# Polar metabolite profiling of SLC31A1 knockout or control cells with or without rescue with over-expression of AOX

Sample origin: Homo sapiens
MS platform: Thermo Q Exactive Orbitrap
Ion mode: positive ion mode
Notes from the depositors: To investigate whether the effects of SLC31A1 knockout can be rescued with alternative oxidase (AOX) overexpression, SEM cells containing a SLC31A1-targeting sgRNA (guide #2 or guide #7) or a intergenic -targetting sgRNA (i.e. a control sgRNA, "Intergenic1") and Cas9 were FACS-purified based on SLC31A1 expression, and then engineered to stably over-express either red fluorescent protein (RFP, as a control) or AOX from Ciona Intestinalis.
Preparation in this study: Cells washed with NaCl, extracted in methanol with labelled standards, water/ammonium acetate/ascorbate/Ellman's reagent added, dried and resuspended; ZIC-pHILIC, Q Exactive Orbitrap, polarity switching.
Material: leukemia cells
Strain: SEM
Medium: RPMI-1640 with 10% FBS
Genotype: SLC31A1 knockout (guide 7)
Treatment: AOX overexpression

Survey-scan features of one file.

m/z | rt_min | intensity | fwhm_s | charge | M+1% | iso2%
253.104 | 9.00 | 8.8e4 | 38 | - | - | -
157.133 | 9.00 | 7.0e4 | 15 | - | - | -
130.010 | 9.03 | 3.8e5 | 6 | - | - | -
131.047 | 9.03 | 3.7e5 | 13 | - | - | -
102.128 | 9.03 | 2.5e5 | 16 | - | - | -
73.790 | 9.03 | 2.4e5 | 7 | - | - | -
381.112 | 9.03 | 1.8e5 | 27 | - | - | -
272.088 | 9.03 | 1.4e5 | 18 | - | - | -
686.091 | 9.03 | 1.3e5 | 9 | - | - | -
434.110 | 9.03 | 1.2e5 | 38 | - | - | -
449.068 | 9.03 | 1.2e5 | 28 | - | - | -
409.096 | 9.03 | 9.5e4 | 27 | - | - | -
433.329 | 9.03 | 8.3e4 | 12 | - | - | -
144.982 | 9.05 | 3.8e5 | 116 | - | - | -
227.066 | 9.05 | 1.6e5 | 13 | - | - | -
395.128 | 9.05 | 1.2e5 | 43 | - | - | -
303.069 | 9.05 | 1.2e5 | 37 | - | - | -
178.123 | 9.05 | 1.0e5 | 12 | - | - | -
173.092 | 9.05 | 9.5e4 | 19 | - | - | -
190.119 | 9.05 | 9.3e4 | 10 | - | - | -
789.123 | 9.05 | 9.2e4 | 15 | - | - | -
190.050 | 9.05 | 8.8e4 | 28 | - | - | -
233.085 | 9.05 | 7.3e4 | 19 | - | - | -
211.071 | 9.05 | 7.3e4 | 21 | - | - | -
348.091 | 9.05 | 7.0e4 | 9 | - | - | -
88.039 | 9.08 | 3.2e5 | 15 | - | - | -
543.168 | 9.08 | 2.9e5 | 15 | - | - | -
134.058 | 9.08 | 2.9e5 | 13 | - | - | -
265.111 | 9.08 | 2.3e5 | 27 | - | - | -
363.113 | 9.08 | 2.3e5 | 13 | - | - | -
457.129 | 9.08 | 1.3e5 | 9 | - | - | -
403.083 | 9.08 | 1.3e5 | 41 | - | - | -
225.039 | 9.08 | 9.1e4 | 13 | - | - | -
214.059 | 9.08 | 8.9e4 | 9 | - | - | -
96.044 | 9.08 | 8.8e4 | 40 | - | - | -
357.139 | 9.08 | 8.7e4 | 10 | - | - | -
70.029 | 9.08 | 8.2e4 | 7 | - | - | -
155.045 | 9.10 | 2.2e5 | 16 | - | - | -
320.108 | 9.10 | 2.0e5 | 41 | - | - | -
492.114 | 9.10 | 1.9e5 | 12 | - | - | -
231.061 | 9.10 | 1.4e5 | 10 | - | - | -
301.113 | 9.10 | 1.1e5 | 10 | - | - | -
253.092 | 9.10 | 9.9e4 | 21 | - | - | -
361.085 | 9.10 | 8.2e4 | 18 | - | - | -
213.160 | 9.10 | 6.4e4 | 24 | - | - | -
301.052 | 9.13 | 3.8e5 | 13 | - | - | -
157.061 | 9.13 | 3.5e5 | 13 | - | - | -
74.023 | 9.13 | 3.2e5 | 13 | - | - | -
380.117 | 9.13 | 2.2e5 | 49 | - | - | -
124.063 | 9.13 | 1.2e5 | 41 | - | - | -
321.080 | 9.13 | 1.2e5 | 21 | - | - | -
309.092 | 9.13 | 1.2e5 | 16 | - | - | -
460.053 | 9.13 | 1.1e5 | 33 | - | - | -
410.072 | 9.13 | 7.1e4 | 13 | - | - | -
188.055 | 9.15 | 2.9e5 | 37 | - | - | -
364.097 | 9.15 | 2.3e5 | 18 | - | - | -
200.055 | 9.15 | 1.7e5 | 36 | - | - | -
308.097 | 9.15 | 1.4e5 | 47 | - | - | -
301.066 | 9.15 | 1.0e5 | 9 | - | - | -
333.106 | 9.15 | 1.0e5 | 10 | - | - | -
522.096 | 9.15 | 9.9e4 | 9 | - | - | -
172.133 | 9.15 | 8.5e4 | 38 | - | - | -
352.123 | 9.15 | 7.6e4 | 21 | - | - | -
195.029 | 9.15 | 7.2e4 | 13 | - | - | -
155.034 | 9.15 | 7.0e4 | 12 | - | - | -
279.090 | 9.15 | 7.0e4 | 13 | - | - | -
429.060 | 9.15 | 6.9e4 | 31 | - | - | -
410.128 | 9.18 | 2.8e5 | 52 | - | - | -
195.076 | 9.18 | 2.2e5 | 18 | - | - | -
127.039 | 9.18 | 1.7e5 | 18 | - | - | -
421.107 | 9.18 | 1.7e5 | 18 | - | - | -
254.087 | 9.18 | 1.5e5 | 12 | - | - | -
465.170 | 9.18 | 1.1e5 | 18 | - | - | -
323.144 | 9.18 | 1.1e5 | 10 | - | - | -
329.047 | 9.18 | 1.1e5 | 22 | - | - | -
241.082 | 9.18 | 9.4e4 | 16 | - | - | -
361.075 | 9.18 | 9.0e4 | 21 | - | - | -
447.111 | 9.18 | 8.5e4 | 18 | - | - | -
450.104 | 9.18 | 8.4e4 | 10 | - | - | -
333.069 | 9.18 | 8.3e4 | 13 | - | - | -
230.140 | 9.18 | 8.0e4 | 28 | - | - | -
271.043 | 9.18 | 7.8e4 | 21 | - | - | -
165.113 | 9.18 | 7.6e4 | 30 | - | - | -
293.116 | 9.18 | 6.9e4 | 7 | - | - | -
120.044 | 9.18 | 6.6e4 | 13 | - | - | -
406.115 | 9.18 | 6.6e4 | 12 | - | - | -
172.060 | 9.20 | 3.6e5 | 19 | - | - | -
346.063 | 9.20 | 3.6e5 | 16 | - | - | -
364.123 | 9.20 | 3.3e5 | 38 | - | - | -
316.063 | 9.20 | 3.2e5 | 12 | - | - | -
185.056 | 9.20 | 3.1e5 | 9 | - | - | -
264.071 | 9.20 | 3.0e5 | 13 | - | - | -
164.055 | 9.20 | 2.6e5 | 13 | - | - | -
144.066 | 9.20 | 2.4e5 | 16 | - | - | -
415.097 | 9.20 | 1.8e5 | 19 | - | - | -
424.107 | 9.20 | 1.6e5 | 41 | - | - | -
449.089 | 9.20 | 1.5e5 | 12 | - | - | -
345.042 | 9.20 | 1.4e5 | 12 | - | - | -
190.082 | 9.20 | 1.4e5 | 24 | - | - | -
423.123 | 9.20 | 1.4e5 | 28 | - | - | -
473.118 | 9.20 | 1.3e5 | 10 | - | - | -
305.086 | 9.20 | 1.2e5 | 24 | - | - | -
285.071 | 9.20 | 1.2e5 | 27 | - | - | -
317.047 | 9.20 | 1.1e5 | 10 | - | - | -
407.128 | 9.20 | 1.1e5 | 18 | - | - | -
346.112 | 9.20 | 1.0e5 | 24 | - | - | -
318.080 | 9.20 | 1.0e5 | 31 | - | - | -
318.092 | 9.20 | 9.7e4 | 9 | - | - | -
217.082 | 9.20 | 8.6e4 | 18 | - | - | -
205.082 | 9.20 | 8.4e4 | 12 | - | - | -
126.055 | 9.20 | 8.2e4 | 28 | - | - | -
486.144 | 9.20 | 7.3e4 | 9 | - | - | -
252.096 | 9.20 | 7.3e4 | 9 | - | - | -
143.082 | 9.20 | 7.1e4 | 7 | - | - | -
363.052 | 9.23 | 2.7e5 | 12 | - | - | -
238.092 | 9.23 | 2.3e5 | 43 | - | - | -
358.097 | 9.23 | 1.2e5 | 7 | - | - | -
216.050 | 9.23 | 8.9e4 | 44 | - | - | -
176.055 | 9.23 | 8.7e4 | 22 | - | - | -
431.057 | 9.23 | 8.0e4 | 18 | - | - | -
361.182 | 9.25 | 3.5e5 | 15 | - | - | -
407.081 | 9.25 | 2.5e5 | 21 | - | - | -
196.061 | 9.25 | 1.9e5 | 19 | - | - | -
569.144 | 9.25 | 1.9e5 | 15 | - | - | -
412.040 | 9.25 | 1.4e5 | 12 | - | - | -
401.069 | 9.25 | 1.4e5 | 13 | - | - | -
382.133 | 9.25 | 1.1e5 | 24 | - | - | -
444.133 | 9.28 | 2.5e5 | 36 | - | - | -
347.095 | 9.28 | 2.4e5 | 16 | - | - | -
180.087 | 9.28 | 2.1e5 | 19 | - | - | -
389.070 | 9.28 | 1.1e5 | 15 | - | - | -
101.060 | 9.28 | 1.1e5 | 36 | - | - | -
232.093 | 9.28 | 1.1e5 | 16 | - | - | -
369.052 | 9.30 | 2.9e5 | 27 | - | - | -
507.113 | 9.30 | 1.8e5 | 10 | - | - | -
332.077 | 9.30 | 1.0e5 | 6 | - | - | -
280.136 | 9.30 | 9.5e4 | 28 | - | - | -
100.076 | 9.30 | 8.0e4 | 12 | - | - | -
441.134 | 9.30 | 7.2e4 | 10 | - | - | -
526.140 | 9.30 | 7.0e4 | 7 | - | - | -
88.112 | 9.33 | 2.6e5 | 19 | - | - | -
494.150 | 9.33 | 2.2e5 | 7 | - | - | -
148.051 | 9.33 | 2.0e5 | 18 | - | - | -
90.091 | 9.33 | 1.6e5 | 53 | - | - | -
227.103 | 9.33 | 1.4e5 | 21 | - | - | -
89.071 | 9.33 | 8.9e4 | 19 | - | - | -
80.049 | 9.33 | 8.8e4 | 18 | - | - | -
371.041 | 9.33 | 7.5e4 | 10 | - | - | -
152.071 | 9.33 | 5.8e4 | 12 | - | - | -
537.042 | 9.35 | 2.5e5 | 25 | - | - | -
85.028 | 9.35 | 1.9e5 | 16 | - | - | -
554.132 | 9.35 | 1.4e5 | 10 | - | - | -
177.090 | 9.35 | 1.3e5 | 9 | - | - | -
85.052 | 9.35 | 1.2e5 | 12 | - | - | -
449.103 | 9.35 | 1.0e5 | 41 | - | - | -
530.171 | 9.35 | 9.0e4 | 10 | - | - | -
528.156 | 9.35 | 8.8e4 | 13 | - | - | -
75.031 | 9.35 | 6.3e4 | 10 | - | - | -
295.113 | 9.38 | 3.9e5 | 27 | - | - | -
556.147 | 9.38 | 1.1e5 | 13 | - | - | -
89.055 | 9.38 | 1.1e5 | 15 | - | - | -
574.158 | 9.38 | 1.0e5 | 12 | - | - | -
244.165 | 9.38 | 1.0e5 | 33 | - | - | -
365.069 | 9.38 | 9.7e4 | 12 | - | - | -
226.038 | 9.38 | 9.4e4 | 9 | - | - | -
163.133 | 9.38 | 9.3e4 | 7 | - | - | -
384.113 | 9.38 | 8.5e4 | 9 | - | - | -
192.024 | 9.38 | 8.1e4 | 6 | - | - | -
428.092 | 9.38 | 7.8e4 | 10 | - | - | -
476.114 | 9.38 | 5.0e4 | 7 | - | - | -
475.047 | 9.40 | 1.8e5 | 12 | - | - | -
238.045 | 9.40 | 1.7e5 | 10 | - | - | -
442.118 | 9.40 | 1.3e5 | 19 | - | - | -
602.154 | 9.40 | 1.1e5 | 10 | - | - | -
150.076 | 9.40 | 1.0e5 | 13 | - | - | -
237.108 | 9.40 | 9.3e4 | 13 | - | - | -
79.043 | 9.40 | 5.7e4 | 10 | - | - | -
144.077 | 9.42 | 1.8e5 | 24 | - | - | -
153.071 | 9.42 | 1.5e5 | 19 | - | - | -
144.138 | 9.42 | 9.7e4 | 72 | - | - | -
359.059 | 9.42 | 9.1e4 | 25 | - | - | -
148.012 | 9.45 | 3.9e5 | 16 | - | - | -
113.107 | 9.45 | 2.3e5 | 258 | - | - | -
399.128 | 9.47 | 2.7e5 | 10 | - | - | -
139.123 | 9.47 | 2.4e5 | 355 | - | - | -
538.136 | 9.47 | 1.3e5 | 10 | - | - | -
436.107 | 9.47 | 1.1e5 | 58 | - | - | -
100.087 | 9.47 | 9.4e4 | 19 | - | - | -
70.065 | 9.47 | 6.9e4 | 19 | - | - | -
516.152 | 9.50 | 2.9e5 | 12 | - | - | -
389.120 | 9.50 | 2.1e5 | 10 | - | - | -
269.099 | 9.50 | 1.1e5 | 48 | - | - | -
157.134 | 9.50 | 1.1e5 | 54 | - | - | -
80.973 | 9.52 | 2.2e5 | 15 | - | - | -
438.094 | 9.52 | 1.7e5 | 22 | - | - | -
239.149 | 9.52 | 1.5e5 | 22 | - | - | -
395.159 | 9.52 | 1.3e5 | 15 | - | - | -
550.206 | 9.52 | 1.1e5 | 6 | - | - | -
80.972 | 9.52 | 9.0e4 | 10 | - | - | -
71.071 | 9.52 | 8.8e4 | 10 | - | - | -
